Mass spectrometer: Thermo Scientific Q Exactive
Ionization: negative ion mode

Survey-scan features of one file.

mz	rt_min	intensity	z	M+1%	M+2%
386.891	17.08	5.6e4	-	-	-
378.904	17.08	4.6e4	-	-	-
300.930	17.08	4.6e4	-	-	-
484.849	17.08	4.5e4	-	-	-
116.043	17.08	4.4e4	-	-	-
254.932	17.08	4.3e4	-	-	-
384.893	17.09	3.3e5	-	-	-
334.896	17.09	1.9e5	-	-	-
362.930	17.09	1.4e5	-	-	-
96.939	17.09	1.3e5	-	-	-
121.031	17.09	9.5e4	-	-	-
366.844	17.09	8.8e4	-	-	-
288.914	17.09	8.4e4	-	-	-
386.873	17.09	7.6e4	-	-	-
206.911	17.09	6.6e4	-	-	-
118.951	17.09	6.4e4	-	-	-
404.896	17.09	6.0e4	-	-	-
402.847	17.09	5.2e4	-	-	-
188.939	17.10	4.4e5	-	-	-
400.925	17.10	3.2e5	-	-	-
310.878	17.10	3.1e5	-	-	-
240.973	17.10	2.1e5	-	-	-
400.867	17.10	1.7e5	-	-	-
346.937	17.10	1.7e5	-	-	-
99.047	17.10	1.1e5	-	-	-
177.983	17.10	1.1e5	-	-	-
362.911	17.10	9.8e4	-	-	-
416.842	17.10	9.4e4	-	-	-
158.127	17.10	8.5e4	-	-	-
444.914	17.10	6.9e4	-	-	-
157.050	17.10	5.1e4	-	-	-
482.928	17.10	2.8e5	-	-	-
466.896	17.10	2.2e5	-	-	-
392.881	17.10	2.0e5	-	-	-
320.914	17.10	1.7e5	-	-	-
350.870	17.10	1.6e5	-	-	-
264.934	17.10	1.5e5	-	-	-
299.006	17.10	1.2e5	-	-	-
370.899	17.10	1.2e5	-	-	-
296.943	17.10	1.2e5	-	-	-
408.855	17.10	1.1e5	-	-	-
260.937	17.10	1.1e5	-	-	-
490.858	17.10	1.0e5	-	-	-
468.875	17.10	1.0e5	-	-	-
322.893	17.10	9.8e4	-	-	-
482.871	17.10	9.7e4	-	-	-
272.922	17.10	9.4e4	-	-	-
288.896	17.10	9.2e4	-	-	-
478.911	17.10	8.8e4	-	-	-
361.936	17.10	8.6e4	-	-	-
432.873	17.10	8.5e4	-	-	-
279.932	17.10	7.5e4	-	-	-
224.916	17.10	5.3e4	-	-	-
458.966	17.11	3.7e5	-	-	-
144.975	17.11	3.4e5	-	-	-
408.912	17.11	2.8e5	-	-	-
240.947	17.11	2.4e5	-	-	-
474.883	17.11	1.9e5	-	-	-
158.939	17.11	1.7e5	-	-	-
452.902	17.11	1.5e5	-	-	-
424.886	17.11	1.2e5	-	-	-
221.948	17.11	1.0e5	-	-	-
526.917	17.11	8.6e4	-	-	-
506.888	17.11	8.5e4	-	-	-
386.949	17.11	7.8e4	-	-	-
498.845	17.11	6.2e4	-	-	-
154.940	17.11	5.0e4	-	-	-
138.970	17.11	5.0e4	-	-	-
253.078	17.11	4.8e4	-	-	-
376.907	17.12	3.6e5	-	-	-
140.992	17.12	2.1e5	-	-	-
588.892	17.12	1.0e5	-	-	-
117.929	17.12	9.5e4	-	-	-
514.876	17.12	7.7e4	-	-	-
178.980	17.12	7.4e4	-	-	-
283.029	17.12	6.9e4	-	-	-
178.963	17.12	6.7e4	-	-	-
143.970	17.12	6.4e4	-	-	-
174.955	17.12	6.1e4	-	-	-
205.064	17.12	5.7e4	-	-	-
198.966	17.13	1.2e5	-	-	-
128.045	17.13	9.3e4	-	-	-
271.946	17.13	7.8e4	-	-	-
268.924	17.14	1.8e5	-	-	-
416.899	17.14	1.3e5	-	-	-
540.969	17.14	1.1e5	-	-	-
244.963	17.15	4.3e5	-	-	-
380.935	17.15	4.2e5	-	-	-
222.913	17.15	3.9e5	-	-	-
101.981	17.15	2.8e5	-	-	-
490.915	17.15	2.3e5	-	-	-
304.852	17.15	1.8e5	-	-	-
246.856	17.15	1.4e5	-	-	-
544.941	17.15	1.1e5	-	-	-
534.904	17.15	1.0e5	-	-	-
98.025	17.15	1.0e5	-	-	-
206.950	17.15	9.3e4	-	-	-
93.046	17.15	9.2e4	-	-	-
84.991	17.15	6.5e4	-	-	-
418.974	17.16	2.9e5	-	-	-
